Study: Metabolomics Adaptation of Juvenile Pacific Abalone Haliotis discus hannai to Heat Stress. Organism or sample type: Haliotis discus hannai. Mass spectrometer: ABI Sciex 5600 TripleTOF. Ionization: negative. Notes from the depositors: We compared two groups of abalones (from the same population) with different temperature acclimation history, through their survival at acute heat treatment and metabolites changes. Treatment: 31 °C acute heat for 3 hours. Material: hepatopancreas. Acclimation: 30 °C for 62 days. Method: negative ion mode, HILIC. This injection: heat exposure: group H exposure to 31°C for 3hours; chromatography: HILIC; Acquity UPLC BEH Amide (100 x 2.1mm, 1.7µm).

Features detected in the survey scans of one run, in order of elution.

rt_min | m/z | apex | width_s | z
4.48 | 154.058 | 5.8e3 | 3 | -
4.48 | 196.070 | 3.9e3 | 3 | 1
4.48 | 179.064 | 3.5e3 | 11 | -
4.48 | 152.079 | 3.3e3 | 3 | -
4.48 | 294.044 | 3.3e3 | 4 | 1
4.48 | 226.049 | 2.8e3 | 7 | -
4.48 | 367.124 | 2.6e3 | 5 | 1
4.48 | 146.052 | 2.5e3 | 4 | -
4.48 | 166.025 | 2.1e3 | 12 | -
4.48 | 165.027 | 1.6e3 | 4 | -
4.48 | 122.030 | 1.5e3 | 4 | -
4.48 | 293.190 | 1.4e3 | 12 | -
4.48 | 252.032 | 1.4e3 | 4 | -
4.49 | 394.202 | 4.2e3 | 3 | 1
4.49 | 261.121 | 2.0e3 | 3 | -
4.49 | 381.169 | 1.8e3 | 4 | -
4.49 | 326.119 | 1.5e3 | 4 | -
4.50 | 173.101 | 1.0e4 | 3 | 1
4.50 | 128.040 | 4.6e3 | 4 | -
4.52 | 615.269 | 1.6e3 | 4 | 1
4.52 | 495.218 | 1.3e3 | 3 | -
4.53 | 185.021 | 1.4e3 | 3 | -
4.54 | 431.199 | 2.8e3 | 3 | -
4.54 | 221.071 | 2.8e3 | 5 | 1
4.54 | 76.973 | 2.1e3 | 19 | -
4.54 | 165.013 | 1.8e3 | 6 | -
4.54 | 575.340 | 1.6e3 | 17 | -
4.54 | 634.399 | 1.4e3 | 6 | 1
4.54 | 530.345 | 1.3e3 | 6 | -
4.55 | 748.331 | 1.4e4 | 4 | 1
4.55 | 432.267 | 4.8e3 | 6 | 1
4.55 | 401.160 | 2.4e3 | 3 | -
4.55 | 96.024 | 2.2e3 | 7 | -
4.55 | 429.156 | 2.2e3 | 7 | 1
4.55 | 402.108 | 1.9e3 | 5 | -
4.55 | 173.021 | 1.5e3 | 5 | -
4.56 | 244.142 | 3.1e3 | 5 | -
4.56 | 719.374 | 1.7e3 | 4 | 1
4.56 | 140.036 | 1.5e3 | 6 | -
4.56 | 746.323 | 1.3e3 | 4 | 1
4.58 | 240.067 | 4.0e3 | 4 | -
4.58 | 251.073 | 2.2e3 | 4 | -
4.58 | 193.133 | 1.7e3 | 2 | -
4.58 | 284.094 | 1.5e3 | 3 | -
4.58 | 783.301 | 1.3e3 | 3 | 1
4.59 | 144.073 | 3.1e3 | 6 | -
4.59 | 320.161 | 1.9e3 | 5 | -
4.60 | 225.056 | 6.4e3 | 3 | -
4.60 | 464.132 | 3.6e3 | 3 | -
4.60 | 494.289 | 3.2e3 | 3 | -
4.62 | 282.011 | 7.0e3 | 3 | -
4.62 | 412.003 | 6.0e3 | 3 | -
4.62 | 347.005 | 4.1e3 | 6 | -
4.62 | 266.032 | 3.2e3 | 3 | -
4.62 | 258.166 | 3.2e3 | 5 | -
4.62 | 286.990 | 3.1e3 | 14 | -
4.62 | 717.358 | 1.9e3 | 3 | 1
4.64 | 771.098 | 5.0e3 | 8 | 1
4.64 | 496.278 | 4.7e3 | 4 | -
4.64 | 331.029 | 3.2e3 | 7 | -
4.64 | 522.060 | 2.0e3 | 3 | -
4.65 | 1146.167 | 2.5e3 | 6 | -
4.65 | 912.082 | 1.7e3 | 6 | -
4.66 | 113.948 | 6.7e3 | 6 | -
4.66 | 79.721 | 3.2e3 | 4 | -
4.66 | 1072.662 | 2.8e3 | 4 | 1
4.66 | 1037.125 | 2.7e3 | 4 | -
4.66 | 96.964 | 1.7e3 | 18 | -
4.67 | 753.113 | 1.3e4 | 3 | 1
4.67 | 1003.153 | 1.2e4 | 3 | -
4.67 | 80.968 | 8.8e3 | 4 | -
4.67 | 813.130 | 6.9e3 | 4 | -
4.67 | 94.985 | 4.5e3 | 7 | -
4.67 | 154.026 | 4.0e3 | 3 | -
4.67 | 646.080 | 3.3e3 | 6 | 1
4.67 | 378.051 | 2.2e3 | 4 | -
4.67 | 880.140 | 2.1e3 | 2 | -
4.67 | 1190.682 | 1.9e3 | 4 | -
4.67 | 814.619 | 1.6e3 | 3 | -
4.67 | 912.098 | 1.4e3 | 8 | -
4.67 | 497.270 | 1.4e3 | 8 | -
4.69 | 878.133 | 1.5e4 | 5 | -
4.69 | 521.058 | 5.7e3 | 8 | -
4.69 | 771.107 | 4.0e3 | 4 | -
4.69 | 1021.141 | 3.5e3 | 6 | -
4.69 | 787.071 | 2.6e3 | 3 | -
4.69 | 773.100 | 2.3e3 | 4 | -
4.69 | 63.965 | 1.6e3 | 4 | -
4.69 | 1023.141 | 1.5e3 | 6 | -
4.69 | 1148.167 | 1.4e3 | 4 | 1
4.70 | 396.024 | 4.1e3 | 11 | 1
4.70 | 273.012 | 3.3e3 | 10 | -
4.70 | 896.126 | 2.9e3 | 8 | 1
4.70 | 414.000 | 1.4e3 | 8 | -
4.71 | 481.254 | 1.6e4 | 4 | 1
4.71 | 382.183 | 1.4e4 | 8 | 1
4.71 | 226.050 | 7.2e3 | 3 | -
4.71 | 396.030 | 4.0e3 | 6 | -
4.71 | 229.155 | 3.2e3 | 12 | -
4.71 | 266.035 | 2.9e3 | 6 | -
